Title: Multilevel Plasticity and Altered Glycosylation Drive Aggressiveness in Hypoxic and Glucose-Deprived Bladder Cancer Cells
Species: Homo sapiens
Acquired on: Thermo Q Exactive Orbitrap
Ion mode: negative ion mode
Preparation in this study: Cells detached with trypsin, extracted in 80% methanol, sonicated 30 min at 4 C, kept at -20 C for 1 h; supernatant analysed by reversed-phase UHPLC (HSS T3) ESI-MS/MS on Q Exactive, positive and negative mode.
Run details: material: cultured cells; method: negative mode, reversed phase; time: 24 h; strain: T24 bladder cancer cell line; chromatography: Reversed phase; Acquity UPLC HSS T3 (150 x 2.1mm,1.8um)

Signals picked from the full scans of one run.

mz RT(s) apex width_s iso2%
159.0419 927 2.0e5 326 -
153.8680 927 1.5e5 16 -
160.9350 927 1.3e5 15 -
137.9660 927 4.5e4 21 -
185.1181 927 3.5e4 12 -
197.8078 928 1.5e5 21 -
195.8108 928 1.2e5 15 -
253.2180 928 9.7e4 169 -
155.8651 928 9.6e4 15 -
174.0015 928 8.5e4 31 -
146.9600 928 8.0e4 15 -
194.8558 928 6.4e4 20 -
370.9966 928 4.2e4 12 -
97.0108 931 4.4e5 7 -
236.0444 931 4.0e5 5 -
747.5686 931 2.8e5 21 -
134.0465 931 2.2e5 7 -
150.0416 931 2.0e5 4 -
225.7961 931 1.5e5 14 -
159.8690 932 5.4e5 5 -
439.8883 932 5.3e5 5 -
91.9382 932 5.3e5 5 -
175.9512 932 5.2e5 5 -
246.8487 932 4.9e5 5 -
244.9482 932 4.6e5 5 -
130.9652 932 4.4e5 5 -
164.9470 932 4.2e5 5 -
161.9479 932 4.0e5 5 -
246.8054 932 3.8e5 4 -
116.9854 932 3.7e5 5 -
135.9122 932 3.3e5 5 -
244.8073 932 3.0e5 4 -
221.8007 932 2.4e5 18 -
176.8430 932 2.1e5 28 -
152.0347 932 2.1e5 12 -
392.9350 932 1.7e5 11 -
157.1228 933 5.3e5 11 -
208.9482 933 4.5e5 6 -
532.8112 933 4.5e5 4 -
188.9716 933 4.5e5 6 -
206.9218 933 4.4e5 6 -
180.9232 933 4.4e5 7 -
187.8393 933 4.3e5 5 -
179.9025 933 4.2e5 14 -
219.1757 933 4.2e5 10 -
263.8775 933 4.0e5 7 -
601.7969 933 3.8e5 6 -
305.8724 933 3.3e5 7 -
464.8237 933 3.2e5 7 -
276.8976 933 3.1e5 7 -
324.8810 933 3.1e5 6 -
648.7919 933 3.1e5 4 -
115.0756 933 3.1e5 9 -
222.8994 933 2.8e5 7 -
669.7857 933 2.8e5 5 -
194.9242 933 2.6e5 5 -
182.9212 933 2.6e5 6 -
505.8144 933 2.4e5 5 -
223.7986 933 2.2e5 51 -
422.8520 933 2.2e5 7 -
241.9457 933 2.0e5 5 -
195.8880 933 1.8e5 5 -
100.9028 934 5.7e5 7 -
102.9011 934 5.5e5 7 -
292.8922 934 5.5e5 7 -
255.2336 934 5.1e5 171 -
375.8553 934 4.1e5 7 -
142.8960 934 4.0e5 7 -
318.8555 934 3.1e5 5 -
264.8740 934 2.9e5 7 -
344.9022 934 2.8e5 7 -
256.9213 934 2.6e5 9 -
539.8262 934 2.4e5 6 -
496.8558 934 2.2e5 5 -
157.0234 934 2.0e5 14 -
358.9737 934 1.5e5 10 -
372.9896 934 1.3e5 9 -
166.0505 934 1.2e5 7 -
208.0981 934 1.2e5 15 -
110.9835 935 4.6e5 5 -
540.8230 935 3.6e5 7 -
204.9567 935 3.2e5 8 -
222.8635 935 2.4e5 10 -
444.8404 935 2.4e5 7 -
137.0349 935 2.2e5 14 -
476.7773 935 1.8e5 7 -
574.8003 935 1.8e5 6 -
241.2179 935 1.4e5 15 -
278.9256 935 1.4e5 5 -
204.9442 935 1.4e5 10 -
250.8590 937 5.7e5 45 -
386.8429 937 3.5e5 19 -
460.8052 937 3.2e5 9 -
438.8570 937 2.3e5 10 -
464.7772 937 1.6e5 5 -
227.2020 937 1.5e5 27 -
438.8235 937 1.3e5 9 -
176.8577 937 1.2e5 6 -
159.9463 937 1.1e5 13 -
254.9423 938 4.9e5 8 -
154.9820 938 4.5e5 6 -
519.3289 938 4.4e5 6 -
184.9502 938 3.7e5 9 -
263.9167 938 3.2e5 6 -
370.8698 938 3.1e5 22 -
547.3241 938 2.9e5 5 -
376.8524 938 2.7e5 11 -
152.9716 938 2.6e5 8 -
218.9824 938 2.0e5 15 -
392.8475 938 2.0e5 43 -
226.9463 938 1.9e5 10 -
376.8860 938 1.8e5 9 -
346.8418 938 1.5e5 8 -
271.9251 938 1.3e5 5 -
118.0082 939 5.7e5 11 -
138.8595 939 3.6e5 14 -
252.9040 939 3.5e5 13 -
308.9417 939 3.4e5 9 -
137.9170 939 3.4e5 10 -
184.9628 939 3.3e5 18 -
306.9383 939 3.2e5 17 -
115.9198 939 2.7e5 15 -
291.9117 939 1.6e5 17 -
488.8472 939 1.2e5 5 -
328.8984 940 5.5e5 14 -
340.9212 940 5.3e5 11 -
320.9342 940 5.3e5 10 -
338.9174 940 4.8e5 10 -
162.9826 940 4.7e5 14 -
190.9751 940 4.6e5 9 -
212.9581 940 4.2e5 19 -
278.9503 940 3.9e5 9 -
386.8824 940 3.8e5 14 -
232.7643 940 3.4e5 8 -
297.8388 940 3.1e5 21 -
270.9424 940 3.0e5 10 -
326.8310 940 2.8e5 23 -
234.7618 940 2.7e5 5 -
448.8546 940 2.5e5 11 -
325.8342 940 2.4e5 18 -
346.9383 940 2.4e5 6 -
378.8755 940 2.3e5 9 -
358.8887 940 2.2e5 10 -
192.9935 940 2.2e5 17 -
380.9138 940 2.1e5 9 -
366.9121 940 1.9e5 10 -
317.8993 940 1.9e5 9 -
298.9370 940 1.9e5 9 -
248.8878 940 1.8e5 11 -
257.9548 940 1.6e5 10 -
370.9113 940 1.5e5 5 -
378.8462 940 1.4e5 5 -
258.9530 940 1.1e5 10 -
406.8215 940 1.1e5 5 -
342.9163 940 1.0e5 8 -
296.8407 940 9.9e4 11 -
356.8936 942 5.7e5 14 -
310.8580 942 4.3e5 18 -
176.9983 942 4.0e5 13 -
236.9689 942 3.9e5 17 -
267.9219 942 3.5e5 17 -
224.9512 942 2.8e5 15 -
310.9224 942 2.5e5 10 -
420.8599 942 2.4e5 9 -
290.9013 942 2.3e5 9 -
175.9204 942 1.9e5 9 -
268.9535 942 1.9e5 11 -
240.9237 942 1.7e5 14 -
232.9151 942 1.6e5 9 -
350.8679 942 1.5e5 10 -
406.8704 942 1.5e5 8 -
312.8553 942 1.4e5 19 -
266.8858 942 1.4e5 24 -
396.8735 942 1.4e5 11 -
348.9159 942 1.4e5 13 -
236.9418 942 1.4e5 9 -
396.8856 942 1.2e5 9 -
384.8883 942 1.0e5 10 -
288.8070 942 9.8e4 10 -
260.9327 942 8.8e4 13 -
245.9842 943 5.7e5 11 -
218.9705 943 5.1e5 17 -
185.9494 943 4.6e5 13 -
150.9760 943 4.1e5 23 -
168.8359 943 2.7e5 10 -
164.8356 943 2.7e5 11 -
146.0034 943 2.7e5 10 -
268.9196 943 2.1e5 15 -
316.8022 943 2.0e5 15 -
172.8299 943 2.0e5 10 -
229.0051 943 1.8e5 6 -
148.9838 943 1.7e5 22 -
173.9983 943 1.6e5 8 -
200.9335 943 1.6e5 14 -
278.9434 943 1.5e5 11 -
201.9940 943 1.5e5 6 -
165.8918 943 1.4e5 9 -
266.9528 943 1.4e5 14 -
355.8963 943 1.3e5 10 -
142.9506 943 1.3e5 5 -
183.9538 943 1.3e5 9 -
240.8301 943 1.1e5 6 -
149.0030 943 1.0e5 6 -
228.9284 943 9.3e4 6 -
94.9920 943 8.2e4 8 -
240.8794 944 5.4e5 18 -
161.8841 944 4.0e5 13 -
196.9438 944 3.9e5 15 -
170.8330 944 3.7e5 11 -
352.8717 944 3.0e5 17 -
202.9396 944 2.8e5 12 -
368.8446 944 2.8e5 15 -
248.9131 944 2.6e5 18 -
284.9186 944 2.3e5 14 -
257.0004 944 2.3e5 8 -
206.9833 944 2.1e5 15 -
220.9885 944 1.9e5 13 -
242.9177 944 1.9e5 11 -
207.9655 944 1.8e5 9 -
368.9161 944 1.8e5 13 -
188.9490 944 1.8e5 18 -
346.8911 944 1.7e5 10 -
226.9815 944 1.7e5 15 -
259.9342 944 1.5e5 11 -
348.9291 944 1.5e5 9 -
141.9591 944 1.4e5 10 -
154.9594 944 1.4e5 15 -
336.8807 944 1.3e5 15 -
321.9055 944 1.3e5 8 -
174.8651 944 1.2e5 8 -
312.9133 944 1.2e5 15 -
352.9062 944 1.1e5 6 -
299.8944 944 1.0e5 12 -
195.8551 945 3.2e5 14 -
396.8392 945 3.0e5 15 -
270.9299 945 3.0e5 15 -
242.9348 945 2.9e5 14 -
192.9105 945 2.6e5 10 -
340.8367 945 2.5e5 23 -
199.8498 945 2.1e5 9 -
219.9300 945 1.9e5 14 -
370.8389 945 1.9e5 18 -
227.9524 945 1.7e5 10 -
234.9794 945 1.7e5 8 -
310.8389 945 1.7e5 23 -
336.8938 945 1.5e5 13 -
395.8421 945 1.3e5 11 -
264.9641 945 1.3e5 14 -
405.8647 945 1.2e5 22 -
354.8682 945 1.2e5 14 -
305.9271 945 1.1e5 10 -
290.8624 945 1.1e5 9 -
316.8719 945 1.1e5 34 -
318.8700 945 1.0e5 5 -
267.8995 947 4.8e5 23 -
197.8523 947 3.7e5 13 -
140.9534 947 3.5e5 17 -
170.9458 947 3.0e5 20 -
269.9368 947 2.2e5 13 -
242.8765 947 1.9e5 19 -
245.9510 947 1.5e5 22 -
255.9480 947 1.5e5 13 -
187.9419 947 1.5e5 22 -
330.8940 947 1.4e5 15 -
213.8834 947 1.4e5 14 -
397.8569 947 1.4e5 12 -
327.8488 947 1.3e5 12 -
188.8614 947 1.2e5 5 -
225.0019 948 5.7e5 31 -
139.9775 948 1.9e5 30 -
364.8900 948 1.2e5 9 -
181.9171 948 1.2e5 12 -
246.9659 949 2.7e5 17 -
521.7755 949 1.5e5 27 -
222.9853 949 1.4e5 42 -
215.8801 949 1.4e5 9 -
176.9789 949 1.3e5 24 -
265.8959 949 1.2e5 17 -
318.7992 949 1.1e5 10 -
183.9253 949 1.1e5 35 -
257.8825 951 2.4e5 31 -
169.9685 951 2.1e5 35 -
252.9972 951 2.0e5 32 -
435.8230 951 1.4e5 10 -
395.8310 951 1.2e5 37 -
162.9321 951 1.0e5 9 -
347.8496 951 9.3e4 13 -
335.8999 952 2.8e5 17 -
369.8744 952 2.5e5 35 -
221.9051 952 1.7e5 22 -
302.8994 952 9.5e4 131 -
223.9632 953 2.5e5 25 -
338.8333 953 2.5e5 33 -
247.9243 953 1.6e5 33 -
246.9427 953 1.6e5 17 -
469.7992 953 1.6e5 25 -
379.8218 953 1.4e5 19 -
445.8135 953 1.3e5 18 -
357.8082 953 1.3e5 30 -
505.8027 953 1.3e5 13 -
135.9013 953 1.2e5 53 -
207.9397 953 1.1e5 41 -
178.9235 953 9.9e4 39 -
365.8407 953 8.9e4 14 -
274.8597 953 8.7e4 13 -
339.8413 954 2.9e5 33 -
205.9158 954 2.4e5 40 -
284.9015 954 2.3e5 41 -
397.8696 954 2.3e5 31 -
170.9414 954 1.6e5 54 -
150.9330 954 1.4e5 31 -
236.9137 954 1.2e5 22 -
151.9408 954 1.1e5 16 -
104.9198 954 1.0e5 57 -
363.8939 956 2.1e5 28 -
484.7632 956 1.6e5 29 -
281.8849 956 1.2e5 14 -
346.8421 956 1.1e5 24 -
388.8169 956 1.0e5 34 -
304.9084 956 9.5e4 90 -
368.7953 956 9.4e4 22 -
414.7565 956 8.8e4 34 -
180.9376 956 7.3e4 9 -
177.9408 957 2.2e5 37 -
366.8283 957 2.1e5 22 -
208.9313 957 2.1e5 26 -
384.8391 957 1.9e5 29 -
265.9160 957 1.5e5 19 -
285.8778 957 1.3e5 30 -
541.7116 957 1.2e5 33 -
526.7488 957 1.1e5 54 -
155.9092 957 1.0e5 53 -
496.7886 957 1.0e5 39 -
456.7712 957 1.0e5 12 -
289.8546 957 8.7e4 63 -
234.8636 957 8.3e4 13 -
153.8935 957 8.2e4 45 -
265.8782 957 8.1e4 13 -
122.0321 957 7.5e4 10 -
316.8153 957 6.9e4 9 -
424.7849 958 4.8e5 39 -
515.7754 958 1.6e5 34 -
384.8265 958 1.2e5 25 -
244.9141 958 1.1e5 54 -
424.8191 958 1.1e5 47 -
225.9092 958 9.2e4 14 -
273.8679 960 3.8e5 31 -
498.7858 960 3.3e5 37 -
145.9302 960 3.0e5 47 -
276.8588 960 2.6e5 37 -
408.8120 960 1.9e5 46 -
164.9473 960 1.3e5 59 -
441.7750 960 1.2e5 46 -
393.7865 960 1.2e5 31 -
469.7820 960 1.1e5 29 -
186.9298 960 1.0e5 46 -
212.8973 960 1.0e5 59 -
394.7948 960 7.5e4 13 -
301.8628 961 2.6e5 39 -
367.7871 961 2.5e5 35 -
302.8212 961 2.3e5 30 -
328.8369 961 2.1e5 38 -
295.8443 961 1.7e5 59 -
391.8031 961 1.3e5 35 -
203.8587 961 1.0e5 50 -
274.8758 961 9.9e4 73 -
146.0242 961 9.7e4 21 -
512.7584 961 9.0e4 30 -
513.7179 961 8.8e4 21 -
309.8699 961 8.3e4 34 -
159.9300 961 7.1e4 12 -
268.8254 962 2.3e5 42 -
296.8647 962 1.9e5 33 -
322.8644 962 1.5e5 24 -
245.8601 962 1.3e5 43 -
158.9345 962 1.3e5 58 -
207.9415 962 1.2e5 42 -
281.8760 962 1.2e5 34 -
390.7954 962 1.0e5 25 -
380.8171 962 9.8e4 39 -
440.8293 962 9.5e4 24 -
275.9182 962 8.0e4 102 -
180.9397 962 6.9e4 9 -
269.9072 964 1.7e5 42 -
412.7721 964 9.9e4 18 -
276.9080 964 8.5e4 60 -
359.8177 964 8.0e4 26 -
330.8164 965 4.1e5 35 -
207.9228 965 1.1e5 9 -
198.9025 965 9.5e4 12 -
413.7806 965 9.0e4 18 -
484.7148 965 8.7e4 14 -
381.8013 965 8.6e4 26 -
230.8782 965 8.3e4 38 -
413.8419 965 8.2e4 12 -
532.7665 965 7.7e4 31 -
447.7437 965 6.5e4 12 -
346.8032 965 6.5e4 11 -
391.7911 966 9.7e4 98 -
311.8191 966 9.5e4 44 -
